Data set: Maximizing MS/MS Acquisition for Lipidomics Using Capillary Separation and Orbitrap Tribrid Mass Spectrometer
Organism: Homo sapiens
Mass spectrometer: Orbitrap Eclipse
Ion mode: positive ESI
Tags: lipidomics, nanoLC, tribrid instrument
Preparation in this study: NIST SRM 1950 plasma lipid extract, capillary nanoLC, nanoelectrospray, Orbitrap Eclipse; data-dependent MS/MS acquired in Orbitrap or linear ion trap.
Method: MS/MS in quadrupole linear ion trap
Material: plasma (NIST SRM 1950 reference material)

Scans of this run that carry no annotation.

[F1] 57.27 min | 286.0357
  mz:270.0890 ab:10
  mz:262.9490 ab:29
  mz:245.1320 ab:21
  mz:243.8871 ab:19
  mz:226.0631 ab:9
  mz:218.9810 ab:100
  mz:217.1100 ab:45
  mz:214.9700 ab:8
  mz:172.9371 ab:11
  mz:162.9881 ab:92
  mz:160.9500 ab:43
  mz:159.9270 ab:13
  mz:144.9200 ab:57
  mz:143.0400 ab:10
  mz:142.1511 ab:7
  mz:135.0490 ab:8
  mz:85.0150 ab:17
  mz:56.9310 ab:10

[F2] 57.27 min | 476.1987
  mz:372.1270 ab:78
  mz:371.0561 ab:31
  mz:302.1420 ab:31
  mz:301.0970 ab:62
  mz:296.9230 ab:44
  mz:242.0270 ab:33
  mz:241.2520 ab:30
  mz:240.1640 ab:80
  mz:239.1240 ab:32
  mz:228.0940 ab:32
  mz:227.0020 ab:40
  mz:225.9660 ab:100
  mz:225.0320 ab:41
  mz:223.1480 ab:62
  mz:222.1350 ab:74
  mz:168.0590 ab:34
  mz:167.0030 ab:48
  mz:149.0321 ab:41

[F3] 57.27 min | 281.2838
  mz:266.9081 ab:100
  mz:265.0720 ab:30
  mz:264.7530 ab:25
  mz:225.1120 ab:13
  mz:208.8921 ab:14
  mz:179.0631 ab:15
  mz:151.0250 ab:40
  mz:149.9650 ab:33
  mz:137.0510 ab:12
  mz:122.9970 ab:12
  mz:109.0480 ab:18
  mz:97.0151 ab:17
  mz:95.0161 ab:20
  mz:91.0701 ab:42
  mz:80.9570 ab:16
  mz:72.9840 ab:49
  mz:70.9750 ab:12
  mz:56.9880 ab:38

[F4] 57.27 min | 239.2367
  mz:221.0820 ab:100
  mz:211.1010 ab:8
  mz:197.0610 ab:7
  mz:183.0351 ab:7
  mz:175.0610 ab:7
  mz:148.9530 ab:9
  mz:137.1230 ab:8
  mz:133.0841 ab:9
  mz:122.9630 ab:15
  mz:119.0231 ab:8
  mz:109.0890 ab:11
  mz:104.9840 ab:18
  mz:91.0551 ab:56
  mz:88.9720 ab:37
  mz:82.9260 ab:7
  mz:73.0171 ab:28
  mz:69.0611 ab:8
  mz:56.9650 ab:12

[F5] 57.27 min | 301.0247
  mz:282.9550 ab:46
  mz:260.0731 ab:24
  mz:259.0811 ab:16
  mz:255.2221 ab:43
  mz:254.7190 ab:27
  mz:241.9600 ab:100
  mz:240.9560 ab:18
  mz:215.9730 ab:28
  mz:213.1960 ab:17
  mz:211.0340 ab:34
  mz:200.8760 ab:17
  mz:183.1091 ab:13
  mz:173.1441 ab:18
  mz:125.9430 ab:38
  mz:122.8790 ab:14
  mz:113.0470 ab:22
  mz:110.9340 ab:14
  mz:99.1090 ab:17

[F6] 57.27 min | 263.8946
  mz:247.1841 ab:63
  mz:242.1340 ab:26
  mz:223.1171 ab:44
  mz:220.1201 ab:34
  mz:219.0850 ab:32
  mz:209.0371 ab:24
  mz:205.0830 ab:38
  mz:197.7670 ab:26
  mz:189.0131 ab:31
  mz:177.0610 ab:76
  mz:163.0380 ab:100
  mz:149.0120 ab:55
  mz:119.1451 ab:24
  mz:95.0090 ab:27
  mz:72.9650 ab:26
  mz:69.0860 ab:37
  mz:59.0100 ab:29
  mz:56.9520 ab:22

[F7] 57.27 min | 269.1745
  mz:213.1411 ab:3
  mz:125.0191 ab:2
  mz:110.9360 ab:2
  mz:99.0751 ab:100
  mz:97.1250 ab:3
  mz:85.1030 ab:3
  mz:82.9761 ab:4
  mz:81.0410 ab:4
  mz:71.0150 ab:4
  mz:69.0940 ab:4
  mz:56.9691 ab:7
  mz:54.9351 ab:31

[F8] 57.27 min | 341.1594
  mz:326.1631 ab:51
  mz:284.1591 ab:8
  mz:271.1120 ab:7
  mz:254.2090 ab:7
  mz:239.9781 ab:10
  mz:201.2280 ab:9
  mz:100.0491 ab:23
  mz:99.0210 ab:54
  mz:96.9530 ab:9
  mz:92.0640 ab:34
  mz:91.0670 ab:100
  mz:85.0250 ab:17
  mz:74.9150 ab:7
  mz:73.9810 ab:40
  mz:73.0321 ab:67
  mz:71.0580 ab:15
  mz:57.0441 ab:34
  mz:54.9790 ab:9

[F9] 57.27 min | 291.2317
  mz:273.2620 ab:67
  mz:244.9800 ab:29
  mz:197.0950 ab:58
  mz:161.1981 ab:29
  mz:157.0771 ab:47
  mz:125.0121 ab:35
  mz:123.1561 ab:31
  mz:120.9840 ab:100
  mz:118.9821 ab:30
  mz:108.9580 ab:36
  mz:105.0580 ab:67
  mz:101.0171 ab:30
  mz:97.1030 ab:33
  mz:95.0571 ab:57
  mz:93.0531 ab:33
  mz:89.0731 ab:36
  mz:58.9080 ab:52
  mz:56.9580 ab:96

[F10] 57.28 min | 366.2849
  mz:348.3210 ab:26
  mz:324.0130 ab:20
  mz:270.1750 ab:21
  mz:241.1501 ab:9
  mz:228.1140 ab:17
  mz:208.8420 ab:14
  mz:189.0110 ab:12
  mz:184.0650 ab:16
  mz:156.8940 ab:26
  mz:140.1630 ab:9
  mz:121.1000 ab:10
  mz:115.0651 ab:24
  mz:109.0340 ab:15
  mz:100.9001 ab:61
  mz:99.0190 ab:20
  mz:81.0260 ab:21
  mz:59.0060 ab:48
  mz:56.9510 ab:100

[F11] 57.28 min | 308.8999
  mz:287.7280 ab:18
  mz:270.0570 ab:39
  mz:265.1330 ab:21
  mz:228.1061 ab:12
  mz:225.9000 ab:27
  mz:225.0391 ab:14
  mz:220.0990 ab:12
  mz:148.9670 ab:17
  mz:141.1220 ab:18
  mz:123.1061 ab:25
  mz:121.1090 ab:16
  mz:116.9810 ab:16
  mz:111.0720 ab:12
  mz:98.9320 ab:14
  mz:97.0960 ab:15
  mz:68.9811 ab:19
  mz:59.9670 ab:46
  mz:58.9510 ab:100

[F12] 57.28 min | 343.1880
  mz:327.2030 ab:9
  mz:326.8640 ab:27
  mz:287.2061 ab:10
  mz:255.0581 ab:20
  mz:243.1060 ab:9
  mz:201.9520 ab:14
  mz:163.0940 ab:100
  mz:123.0710 ab:15
  mz:114.9660 ab:9
  mz:105.0800 ab:54
  mz:101.0531 ab:9
  mz:93.0631 ab:15
  mz:91.0990 ab:36
  mz:75.0050 ab:22
  mz:74.0441 ab:14
  mz:72.9771 ab:39
  mz:70.9311 ab:12
  mz:56.9600 ab:11

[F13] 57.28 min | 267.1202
  mz:248.9950 ab:27
  mz:244.0401 ab:54
  mz:230.9740 ab:19
  mz:225.0340 ab:40
  mz:207.1131 ab:19
  mz:179.0751 ab:20
  mz:161.1681 ab:27
  mz:151.0180 ab:20
  mz:148.9241 ab:33
  mz:123.0710 ab:38
  mz:109.0470 ab:37
  mz:98.9110 ab:44
  mz:95.0610 ab:29
  mz:85.0220 ab:100
  mz:82.9770 ab:19
  mz:71.0250 ab:35
  mz:69.0460 ab:28
  mz:56.9620 ab:53

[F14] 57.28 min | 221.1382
  mz:206.9990 ab:3
  mz:203.0820 ab:2
  mz:179.0750 ab:3
  mz:175.1180 ab:3
  mz:165.0860 ab:3
  mz:160.9880 ab:5
  mz:151.0391 ab:2
  mz:137.0251 ab:5
  mz:105.1160 ab:4
  mz:95.0000 ab:8
  mz:91.0701 ab:92
  mz:74.9580 ab:3
  mz:73.0741 ab:100
  mz:56.9520 ab:3

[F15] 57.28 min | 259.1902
  mz:242.1710 ab:7
  mz:232.1040 ab:5
  mz:230.0970 ab:7
  mz:225.1811 ab:5
  mz:218.9951 ab:6
  mz:218.0390 ab:11
  mz:216.0030 ab:8
  mz:214.0611 ab:7
  mz:186.1281 ab:6
  mz:150.9421 ab:6
  mz:135.0901 ab:11
  mz:129.9750 ab:5
  mz:113.1010 ab:100
  mz:112.0520 ab:6
  mz:111.0340 ab:5
  mz:88.0701 ab:5
  mz:84.1091 ab:6
  mz:56.8971 ab:6

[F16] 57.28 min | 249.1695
  mz:249.1671 ab:100
  mz:230.8510 ab:15
  mz:205.0141 ab:10
  mz:193.0540 ab:86
  mz:161.0060 ab:84
  mz:160.0410 ab:14
  mz:142.1341 ab:16
  mz:137.0811 ab:20
  mz:133.1380 ab:20
  mz:121.0770 ab:13
  mz:119.1300 ab:11
  mz:118.0820 ab:41
  mz:106.9750 ab:10
  mz:95.0920 ab:19
  mz:85.9400 ab:37
  mz:80.9500 ab:12
  mz:59.0390 ab:36
  mz:56.9231 ab:61

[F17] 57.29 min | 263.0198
  mz:245.1751 ab:16
  mz:235.0701 ab:12
  mz:218.9940 ab:62
  mz:217.0000 ab:40
  mz:189.9041 ab:11
  mz:177.0061 ab:11
  mz:162.9600 ab:100
  mz:161.9260 ab:36
  mz:161.0240 ab:30
  mz:159.1121 ab:11
  mz:147.1340 ab:11
  mz:144.9950 ab:38
  mz:121.0821 ab:11
  mz:112.9101 ab:11
  mz:109.1020 ab:9
  mz:95.0760 ab:10
  mz:80.9751 ab:13
  mz:56.9690 ab:12

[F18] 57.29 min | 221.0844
  mz:209.1421 ab:6
  mz:208.8240 ab:5
  mz:205.1150 ab:2
  mz:177.0270 ab:9
  mz:167.1940 ab:3
  mz:163.0291 ab:3
  mz:149.0051 ab:100
  mz:145.1260 ab:2
  mz:135.0390 ab:3
  mz:121.1321 ab:4
  mz:107.0871 ab:3
  mz:93.0320 ab:12
  mz:91.0490 ab:23
  mz:89.0980 ab:3
  mz:74.9670 ab:8
  mz:73.0071 ab:19
  mz:56.9350 ab:4
  mz:54.9670 ab:3

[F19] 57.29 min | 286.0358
  mz:271.1131 ab:16
  mz:269.1770 ab:24
  mz:219.9810 ab:16
  mz:217.9780 ab:50
  mz:215.8080 ab:14
  mz:171.9250 ab:23
  mz:162.9701 ab:29
  mz:161.8460 ab:95
  mz:160.9700 ab:31
  mz:160.0201 ab:17
  mz:133.8600 ab:23
  mz:125.0101 ab:17
  mz:99.0851 ab:100
  mz:97.0850 ab:14
  mz:72.9511 ab:15
  mz:69.0570 ab:42
  mz:62.9510 ab:17
  mz:54.9390 ab:32

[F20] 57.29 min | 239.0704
  mz:221.0760 ab:100
  mz:183.1271 ab:8
  mz:163.0280 ab:9
  mz:160.9140 ab:8
  mz:148.9910 ab:14
  mz:146.9771 ab:10
  mz:133.0390 ab:13
  mz:124.9870 ab:10
  mz:123.0830 ab:14
  mz:109.0211 ab:8
  mz:105.0560 ab:30
  mz:95.0731 ab:12
  mz:91.0151 ab:64
  mz:88.9601 ab:25
  mz:85.0570 ab:12
  mz:72.9890 ab:41
  mz:58.9060 ab:15
  mz:57.0080 ab:12

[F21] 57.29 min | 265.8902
  mz:123.0841 ab:2
  mz:98.9930 ab:100
  mz:81.0610 ab:4
  mz:57.0860 ab:2
  mz:54.9390 ab:28

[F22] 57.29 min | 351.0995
  mz:308.9311 ab:5
  mz:304.7511 ab:8
  mz:290.9090 ab:4
  mz:273.2220 ab:4
  mz:265.1701 ab:5
  mz:259.1741 ab:5
  mz:243.2491 ab:7
  mz:228.0981 ab:100
  mz:226.9931 ab:4
  mz:209.9760 ab:6
  mz:184.9311 ab:5
  mz:168.9691 ab:6
  mz:153.0591 ab:5
  mz:151.1380 ab:11
  mz:148.9020 ab:5
  mz:113.0550 ab:4
  mz:101.0391 ab:36
  mz:84.9440 ab:9

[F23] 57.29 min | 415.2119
  mz:398.8591 ab:3
  mz:344.8831 ab:100
  mz:344.2101 ab:4
  mz:337.3300 ab:2
  mz:326.7960 ab:3
  mz:287.0550 ab:3
  mz:252.7521 ab:2
  mz:184.2200 ab:3
  mz:177.0711 ab:3
  mz:127.8560 ab:3
  mz:123.0890 ab:3
  mz:119.0530 ab:77
  mz:116.9401 ab:3
  mz:95.1041 ab:2
  mz:91.0331 ab:31
  mz:86.0771 ab:4
  mz:84.0570 ab:3
  mz:73.0121 ab:32

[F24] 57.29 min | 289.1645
  mz:271.0781 ab:27
  mz:243.0110 ab:37
  mz:231.0890 ab:19
  mz:228.9091 ab:46
  mz:215.2271 ab:31
  mz:189.9890 ab:13
  mz:174.2260 ab:14
  mz:163.9370 ab:17
  mz:149.1210 ab:23
  mz:135.0030 ab:17
  mz:123.0301 ab:23
  mz:107.0410 ab:21
  mz:98.9801 ab:100
  mz:95.1131 ab:16
  mz:90.9520 ab:18
  mz:69.0470 ab:17
  mz:64.9000 ab:26
  mz:57.0220 ab:16

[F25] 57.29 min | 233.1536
  mz:219.1020 ab:36
  mz:218.8000 ab:35
  mz:216.9631 ab:29
  mz:215.0001 ab:25
  mz:205.0171 ab:23
  mz:194.8530 ab:28
  mz:187.0361 ab:25
  mz:177.1690 ab:17
  mz:173.1141 ab:35
  mz:163.0760 ab:100
  mz:158.8511 ab:16
  mz:144.9660 ab:60
  mz:132.9881 ab:18
  mz:108.9931 ab:16
  mz:105.0120 ab:17
  mz:84.9750 ab:34
  mz:59.0220 ab:33
  mz:57.0230 ab:59

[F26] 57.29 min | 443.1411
  mz:315.3170 ab:3
  mz:239.9801 ab:5
  mz:239.0800 ab:6
  mz:222.1610 ab:2
  mz:221.0210 ab:3
  mz:203.0840 ab:100
  mz:185.0710 ab:24
  mz:149.0740 ab:3
  mz:139.0510 ab:14
  mz:121.1160 ab:5
  mz:70.9621 ab:10
  mz:57.0010 ab:7

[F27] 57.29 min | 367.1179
  mz:350.8420 ab:7
  mz:326.2710 ab:4
  mz:320.2321 ab:4
  mz:309.0811 ab:4
  mz:277.0410 ab:5
  mz:263.1520 ab:5
  mz:248.1550 ab:4
  mz:245.0940 ab:29
  mz:244.0721 ab:31
  mz:226.9390 ab:14
  mz:226.1170 ab:17
  mz:217.9061 ab:4
  mz:192.2231 ab:4
  mz:142.1281 ab:7
  mz:101.0240 ab:100
  mz:87.0031 ab:4
  mz:85.0221 ab:7
  mz:58.9910 ab:13

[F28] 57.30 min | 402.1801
  mz:387.2390 ab:27
  mz:302.2910 ab:23
  mz:300.1650 ab:46
  mz:298.0130 ab:42
  mz:295.9630 ab:30
  mz:283.0401 ab:34
  mz:263.9861 ab:26
  mz:241.9110 ab:37
  mz:241.0360 ab:45
  mz:240.1480 ab:46
  mz:227.9880 ab:59
  mz:227.0640 ab:36
  mz:226.0720 ab:78
  mz:225.0981 ab:43
  mz:223.1381 ab:32
  mz:148.8320 ab:72
  mz:93.0150 ab:31
  mz:70.9860 ab:100

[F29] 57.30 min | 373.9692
  mz:358.0840 ab:44
  mz:356.1020 ab:29
  mz:338.2450 ab:25
  mz:292.9940 ab:35
  mz:287.9640 ab:83
  mz:286.7300 ab:42
  mz:285.7930 ab:35
  mz:269.8950 ab:19
  mz:269.0510 ab:34
  mz:219.9161 ab:27
  mz:214.2541 ab:36
  mz:213.1231 ab:33
  mz:204.8740 ab:47
  mz:173.0311 ab:21
  mz:162.9421 ab:24
  mz:91.0780 ab:100
  mz:73.9680 ab:58
  mz:73.0551 ab:100

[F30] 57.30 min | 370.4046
  mz:328.0320 ab:22
  mz:300.0370 ab:100
  mz:299.1620 ab:16
  mz:298.8430 ab:8
  mz:284.2930 ab:4
  mz:283.9640 ab:6
  mz:282.0190 ab:13
  mz:281.0660 ab:6
  mz:225.9731 ab:6
  mz:225.1030 ab:5
  mz:167.9800 ab:28
  mz:166.9560 ab:59
  mz:149.9830 ab:37
  mz:148.9690 ab:61
  mz:120.9360 ab:3
  mz:111.1401 ab:5
  mz:73.0970 ab:4
  mz:56.9311 ab:8

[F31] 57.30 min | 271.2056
  mz:228.8861 ab:54
  mz:225.0271 ab:17
  mz:213.0321 ab:16
  mz:144.9421 ab:15
  mz:142.0090 ab:100
  mz:137.0881 ab:16
  mz:130.0360 ab:46
  mz:121.1330 ab:30
  mz:112.9930 ab:17
  mz:98.9950 ab:44
  mz:88.0820 ab:74
  mz:83.0301 ab:27
  mz:81.0941 ab:26
  mz:70.9990 ab:29
  mz:68.9591 ab:24
  mz:57.9570 ab:17
  mz:57.0430 ab:57
  mz:54.9711 ab:53

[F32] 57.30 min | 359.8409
  mz:342.3060 ab:10
  mz:341.9201 ab:9
  mz:271.2670 ab:7
  mz:269.1490 ab:6
  mz:226.1330 ab:7
  mz:224.7640 ab:10
  mz:218.9800 ab:7
  mz:212.0471 ab:9
  mz:162.9450 ab:72
  mz:141.9730 ab:12
  mz:114.9541 ab:10
  mz:105.0160 ab:8
  mz:101.0841 ab:25
  mz:99.0270 ab:100
  mz:91.0110 ab:36
  mz:71.9610 ab:7
  mz:70.1010 ab:7
  mz:54.9450 ab:10

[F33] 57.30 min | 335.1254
  mz:307.1850 ab:9
  mz:252.9230 ab:6
  mz:241.1110 ab:10
  mz:232.9940 ab:8
  mz:231.8740 ab:8
  mz:225.0960 ab:8
  mz:207.8931 ab:5
  mz:198.8850 ab:5
  mz:148.9800 ab:100
  mz:122.8730 ab:9
  mz:121.0710 ab:28
  mz:120.0250 ab:8
  mz:115.9630 ab:9
  mz:109.1150 ab:12
  mz:91.0230 ab:10
  mz:85.0840 ab:31
  mz:83.9900 ab:5
  mz:57.0050 ab:8

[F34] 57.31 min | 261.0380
  mz:243.9751 ab:9
  mz:242.9740 ab:8
  mz:218.9861 ab:31
  mz:217.9991 ab:5
  mz:216.2290 ab:17
  mz:215.9250 ab:22
  mz:215.1880 ab:8
  mz:214.0601 ab:7
  mz:203.1020 ab:6
  mz:171.9751 ab:17
  mz:169.8690 ab:15
  mz:159.9760 ab:100
  mz:157.9460 ab:12
  mz:149.0451 ab:8
  mz:131.9210 ab:6
  mz:111.9520 ab:6
  mz:109.1491 ab:7
  mz:71.0391 ab:5

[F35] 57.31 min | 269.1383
  mz:253.1980 ab:3
  mz:242.1521 ab:3
  mz:228.0531 ab:10
  mz:210.0220 ab:4
  mz:199.9870 ab:4
  mz:196.1840 ab:3
  mz:157.9980 ab:16
  mz:101.9830 ab:3
  mz:100.1320 ab:74
  mz:98.9810 ab:100
  mz:93.0820 ab:3
  mz:89.0320 ab:4
  mz:88.0061 ab:5
  mz:82.0030 ab:6
  mz:70.9900 ab:10
  mz:56.9660 ab:13
  mz:55.9481 ab:14
  mz:54.9260 ab:37

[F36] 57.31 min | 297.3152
  mz:282.8200 ab:14
  mz:281.0810 ab:17
  mz:279.2771 ab:9
  mz:228.9700 ab:23
  mz:227.0390 ab:100
  mz:226.0990 ab:16
  mz:225.1100 ab:74
  mz:142.1120 ab:9
  mz:110.9861 ab:10
  mz:97.0500 ab:9
  mz:92.9500 ab:10
  mz:91.0851 ab:32
  mz:80.9420 ab:43
  mz:73.0370 ab:31
  mz:70.9950 ab:9
  mz:69.0861 ab:24
  mz:56.9400 ab:26
  mz:54.9030 ab:78

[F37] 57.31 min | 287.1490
  mz:270.8630 ab:14
  mz:268.7700 ab:13
  mz:245.9700 ab:17
  mz:219.9060 ab:13
  mz:219.0310 ab:13
  mz:218.1050 ab:30
  mz:190.0171 ab:13
  mz:171.8401 ab:20
  mz:163.0530 ab:19
  mz:161.9260 ab:76
  mz:161.0380 ab:12
  mz:144.0810 ab:13
  mz:98.9950 ab:100
  mz:80.9660 ab:12
  mz:72.9990 ab:13
  mz:69.0940 ab:33
  mz:62.9880 ab:17
  mz:54.9050 ab:14

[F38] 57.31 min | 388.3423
  mz:354.8690 ab:7
  mz:284.9911 ab:10
  mz:258.9320 ab:4
  mz:247.0810 ab:7
  mz:245.9611 ab:6
  mz:228.0431 ab:8
  mz:227.0040 ab:7
  mz:218.8111 ab:5
  mz:167.0550 ab:5
  mz:162.9050 ab:6
  mz:161.8941 ab:5
  mz:147.1030 ab:51
  mz:129.1290 ab:100
  mz:111.0510 ab:45
  mz:101.0680 ab:18
  mz:99.0071 ab:4
  mz:70.9640 ab:11
  mz:56.8951 ab:16

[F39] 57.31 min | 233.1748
  mz:218.9550 ab:100
  mz:216.9180 ab:37
  mz:215.1301 ab:36
  mz:194.8281 ab:28
  mz:186.9721 ab:31
  mz:171.0610 ab:22
  mz:162.8700 ab:39
  mz:160.9640 ab:55
  mz:159.0200 ab:28
  mz:148.9821 ab:24
  mz:144.9780 ab:44
  mz:135.0910 ab:21
  mz:133.0790 ab:24
  mz:121.0830 ab:19
  mz:95.0631 ab:31
  mz:84.9500 ab:24
  mz:58.9560 ab:30
  mz:56.9771 ab:57

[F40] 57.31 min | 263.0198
  mz:246.2311 ab:23
  mz:237.1680 ab:19
  mz:236.0781 ab:25
  mz:222.0390 ab:100
  mz:220.1240 ab:14
  mz:219.0761 ab:29
  mz:218.0411 ab:87
  mz:204.0640 ab:51
  mz:190.0630 ab:15
  mz:178.9131 ab:12
  mz:164.0400 ab:13
  mz:162.8600 ab:19
  mz:161.9880 ab:42
  mz:148.9770 ab:17
  mz:144.8990 ab:16
  mz:134.0510 ab:12
  mz:132.0691 ab:17
  mz:100.9950 ab:31

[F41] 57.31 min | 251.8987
  mz:235.0820 ab:100
  mz:223.8900 ab:45
  mz:207.9340 ab:31
  mz:197.8100 ab:31
  mz:197.0471 ab:11
  mz:195.9130 ab:54
  mz:193.0420 ab:14
  mz:191.0361 ab:17
  mz:187.9830 ab:12
  mz:163.0630 ab:12
  mz:151.8050 ab:16
  mz:150.0211 ab:36
  mz:148.8540 ab:21
  mz:98.9250 ab:13
  mz:97.1101 ab:11
  mz:81.9930 ab:12
  mz:58.9370 ab:83
  mz:57.0261 ab:58

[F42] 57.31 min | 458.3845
  mz:414.2380 ab:22
  mz:399.1640 ab:18
  mz:368.2220 ab:17
  mz:352.8030 ab:20
  mz:350.1300 ab:33
  mz:268.8600 ab:28
  mz:229.1141 ab:37
  mz:211.8390 ab:19
  mz:202.9600 ab:51
  mz:199.0971 ab:52
  mz:197.8780 ab:17
  mz:176.1231 ab:20
  mz:142.1350 ab:31
  mz:139.0391 ab:18
  mz:133.0501 ab:22
  mz:131.8950 ab:25
  mz:127.0380 ab:100
  mz:86.0251 ab:39

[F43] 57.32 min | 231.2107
  mz:217.1881 ab:34
  mz:212.9130 ab:51
  mz:202.9950 ab:91
  mz:189.1970 ab:38
  mz:184.9010 ab:44
  mz:175.0230 ab:33
  mz:171.1080 ab:29
  mz:161.0571 ab:64
  mz:157.0320 ab:56
  mz:147.1110 ab:100
  mz:135.0411 ab:42
  mz:131.0950 ab:35
  mz:123.0200 ab:37
  mz:121.0070 ab:72
  mz:104.9570 ab:45
  mz:101.1030 ab:40
  mz:69.0350 ab:33
  mz:56.9090 ab:31

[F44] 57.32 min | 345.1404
  mz:328.0940 ab:10
  mz:327.1271 ab:8
  mz:272.8330 ab:11
  mz:268.0550 ab:8
  mz:254.9841 ab:15
  mz:222.1391 ab:100
  mz:215.0890 ab:26
  mz:204.0461 ab:51
  mz:194.0901 ab:13
  mz:187.2070 ab:7
  mz:177.0190 ab:17
  mz:157.1830 ab:8
  mz:153.0261 ab:7
  mz:144.0460 ab:7
  mz:139.9851 ab:10
  mz:122.9890 ab:11
  mz:99.0130 ab:11
  mz:90.9840 ab:12

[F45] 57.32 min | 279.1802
  mz:267.1550 ab:100
  mz:266.7540 ab:36
  mz:264.9700 ab:81
  mz:217.1630 ab:18
  mz:151.0141 ab:36
  mz:150.0381 ab:35
  mz:148.9821 ab:28
  mz:95.0831 ab:29
  mz:91.0370 ab:48
  mz:88.9660 ab:17
  mz:85.0110 ab:18
  mz:81.0740 ab:21
  mz:72.9930 ab:75
  mz:70.9370 ab:25
  mz:69.0220 ab:15
  mz:59.0351 ab:16
  mz:57.0311 ab:57
  mz:54.9540 ab:15

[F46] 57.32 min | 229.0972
  mz:229.0990 ab:60
  mz:211.0891 ab:2
  mz:201.0830 ab:2
  mz:151.0410 ab:4
  mz:142.0840 ab:2
  mz:123.0871 ab:2
  mz:115.1530 ab:6
  mz:114.1250 ab:13
  mz:108.0900 ab:4
  mz:100.0510 ab:100
  mz:97.0091 ab:2
  mz:95.0370 ab:2
  mz:87.9900 ab:4
  mz:84.9130 ab:2
  mz:83.0890 ab:4
  mz:69.0920 ab:15
  mz:56.9430 ab:3
  mz:54.9310 ab:7

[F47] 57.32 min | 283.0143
  mz:256.0880 ab:2
  mz:241.9750 ab:2
  mz:211.9371 ab:3
  mz:143.0251 ab:80
  mz:142.0870 ab:100
  mz:89.0490 ab:19
  mz:88.0181 ab:46
  mz:55.9910 ab:2
  mz:54.9401 ab:12

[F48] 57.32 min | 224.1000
  mz:210.0221 ab:17
  mz:196.0740 ab:16
  mz:178.0520 ab:22
  mz:167.9360 ab:11
  mz:164.0830 ab:17
  mz:156.9670 ab:15
  mz:150.0460 ab:100
  mz:148.8541 ab:36
  mz:140.0010 ab:74
  mz:121.1401 ab:12
  mz:117.9701 ab:17
  mz:100.0731 ab:13
  mz:93.0450 ab:15
  mz:92.1271 ab:13
  mz:91.0140 ab:23
  mz:86.1080 ab:16
  mz:72.9520 ab:21
  mz:54.9050 ab:13

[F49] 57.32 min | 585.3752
  mz:567.9501 ab:29
  mz:551.4200 ab:19
  mz:550.0600 ab:17
  mz:524.6070 ab:23
  mz:485.2281 ab:39
  mz:442.9260 ab:32
  mz:424.3500 ab:22
  mz:396.6630 ab:18
  mz:385.1120 ab:26
  mz:302.8080 ab:24
  mz:295.9350 ab:17
  mz:284.0080 ab:56
  mz:255.0301 ab:31
  mz:202.0391 ab:55
  mz:184.0390 ab:100
  mz:102.0820 ab:20
  mz:85.9930 ab:20
  mz:70.0170 ab:29

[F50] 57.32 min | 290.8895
  mz:273.0930 ab:30
  mz:251.1110 ab:16
  mz:247.0200 ab:27
  mz:231.1870 ab:18
  mz:218.9920 ab:100
  mz:217.0710 ab:14
  mz:214.9830 ab:22
  mz:202.8620 ab:14
  mz:179.1680 ab:31
  mz:165.9331 ab:26
  mz:160.9241 ab:18
  mz:122.9740 ab:17
  mz:121.0971 ab:84
  mz:98.9080 ab:18
  mz:95.0151 ab:13
  mz:58.9551 ab:73
  mz:56.9600 ab:83
  mz:44.9121 ab:16

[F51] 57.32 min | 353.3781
  mz:293.2161 ab:12
  mz:282.7840 ab:13
  mz:262.9741 ab:10
  mz:257.0871 ab:13
  mz:230.1351 ab:22
  mz:229.1660 ab:12
  mz:165.9310 ab:11
  mz:125.1400 ab:10
  mz:111.0200 ab:26
  mz:107.0630 ab:11
  mz:99.0250 ab:100
  mz:97.0500 ab:14
  mz:85.0661 ab:15
  mz:83.0940 ab:11
  mz:71.0401 ab:21
  mz:68.9900 ab:28
  mz:58.9680 ab:17
  mz:56.9480 ab:70

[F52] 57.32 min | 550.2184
  mz:372.0731 ab:81
  mz:302.0500 ab:43
  mz:300.9750 ab:63
  mz:299.9210 ab:53
  mz:297.1000 ab:47
  mz:296.0780 ab:60
  mz:242.1051 ab:60
  mz:241.2840 ab:47
  mz:240.9520 ab:75
  mz:240.0470 ab:99
  mz:239.1030 ab:87
  mz:226.9980 ab:50
  mz:226.0080 ab:56
  mz:225.0410 ab:67
  mz:223.0881 ab:100
  mz:222.0110 ab:44
  mz:221.1090 ab:90
  mz:166.9741 ab:42

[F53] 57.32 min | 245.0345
  mz:234.8871 ab:6
  mz:222.0210 ab:19
  mz:218.9890 ab:24
  mz:217.0210 ab:51
  mz:189.0570 ab:6
  mz:178.9280 ab:16
  mz:171.0410 ab:8
  mz:162.9630 ab:100
  mz:162.0190 ab:9
  mz:161.0101 ab:62
  mz:159.0140 ab:9
  mz:144.9660 ab:66
  mz:140.0021 ab:11
  mz:133.0090 ab:8
  mz:114.1121 ab:7
  mz:99.0291 ab:8
  mz:85.9540 ab:11
  mz:54.9361 ab:7

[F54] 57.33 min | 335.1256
  mz:308.6660 ab:46
  mz:299.8300 ab:59
  mz:282.9980 ab:43
  mz:249.8291 ab:41
  mz:238.1291 ab:45
  mz:237.0180 ab:47
  mz:226.9880 ab:70
  mz:215.8300 ab:41
  mz:210.1451 ab:100
  mz:209.0911 ab:44
  mz:205.1330 ab:92
  mz:194.9650 ab:45
  mz:185.0330 ab:67
  mz:149.9940 ab:100
  mz:148.9111 ab:65
  mz:120.9430 ab:84
  mz:118.0750 ab:49
  mz:84.9190 ab:49

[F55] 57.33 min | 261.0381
  mz:221.0911 ab:14
  mz:219.0470 ab:75
  mz:218.1170 ab:44
  mz:217.0030 ab:54
  mz:189.0280 ab:18
  mz:178.8510 ab:29
  mz:177.0911 ab:15
  mz:162.8940 ab:100
  mz:161.9050 ab:32
  mz:161.0230 ab:49
  mz:145.0360 ab:67
  mz:136.9841 ab:18
  mz:134.9680 ab:16
  mz:113.1270 ab:22
  mz:110.9771 ab:14
  mz:109.0670 ab:22
  mz:95.0871 ab:22
  mz:57.0631 ab:15

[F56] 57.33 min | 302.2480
  mz:284.1030 ab:4
  mz:243.0250 ab:5
  mz:213.0990 ab:14
  mz:201.9580 ab:5
  mz:163.0190 ab:4
  mz:162.0520 ab:3
  mz:141.0710 ab:7
  mz:127.0320 ab:4
  mz:123.0430 ab:9
  mz:108.9941 ab:4
  mz:105.0940 ab:4
  mz:99.0490 ab:100
  mz:95.1221 ab:4
  mz:93.0590 ab:6
  mz:84.9020 ab:4
  mz:81.0050 ab:8
  mz:71.0710 ab:4
  mz:54.8940 ab:12

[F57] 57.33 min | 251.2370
  mz:233.1020 ab:11
  mz:228.0530 ab:5
  mz:222.9120 ab:2
  mz:195.0911 ab:3
  mz:191.2340 ab:2
  mz:175.0890 ab:4
  mz:162.9400 ab:3
  mz:152.9690 ab:6
  mz:148.9641 ab:37
  mz:135.1540 ab:3
  mz:119.9561 ab:6
  mz:117.0600 ab:4
  mz:105.0840 ab:3
  mz:98.9490 ab:19
  mz:95.0320 ab:9
  mz:85.0541 ab:2
  mz:58.9870 ab:100
  mz:56.9630 ab:13

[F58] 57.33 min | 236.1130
  mz:218.9220 ab:100
  mz:217.9090 ab:12
  mz:207.9620 ab:7
  mz:180.1310 ab:63
  mz:179.1050 ab:19
  mz:159.1800 ab:9
  mz:140.9730 ab:47
  mz:134.8860 ab:8
  mz:133.0740 ab:9
  mz:123.0440 ab:8
  mz:104.9861 ab:9
  mz:104.0591 ab:12
  mz:94.9800 ab:42
  mz:76.9731 ab:16
  mz:58.9560 ab:10
  mz:57.9650 ab:15
  mz:56.9990 ab:78
  mz:55.9010 ab:11

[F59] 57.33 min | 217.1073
  mz:203.0530 ab:3
  mz:161.0560 ab:3
  mz:159.0520 ab:2
  mz:141.0051 ab:33
  mz:105.0831 ab:15
  mz:95.0120 ab:100
  mz:76.9031 ab:16

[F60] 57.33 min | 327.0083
  mz:285.9771 ab:4
  mz:258.0651 ab:7
  mz:239.0361 ab:100
  mz:238.1940 ab:8
  mz:233.9510 ab:5
  mz:230.1720 ab:5
  mz:226.8811 ab:10
  mz:225.0511 ab:24
  mz:221.2370 ab:34
  mz:220.8980 ab:56
  mz:153.9340 ab:6
  mz:111.0430 ab:6
  mz:99.0210 ab:35
  mz:91.0961 ab:4
  mz:84.9910 ab:4
  mz:72.9720 ab:13
  mz:69.0931 ab:4
  mz:57.0451 ab:7
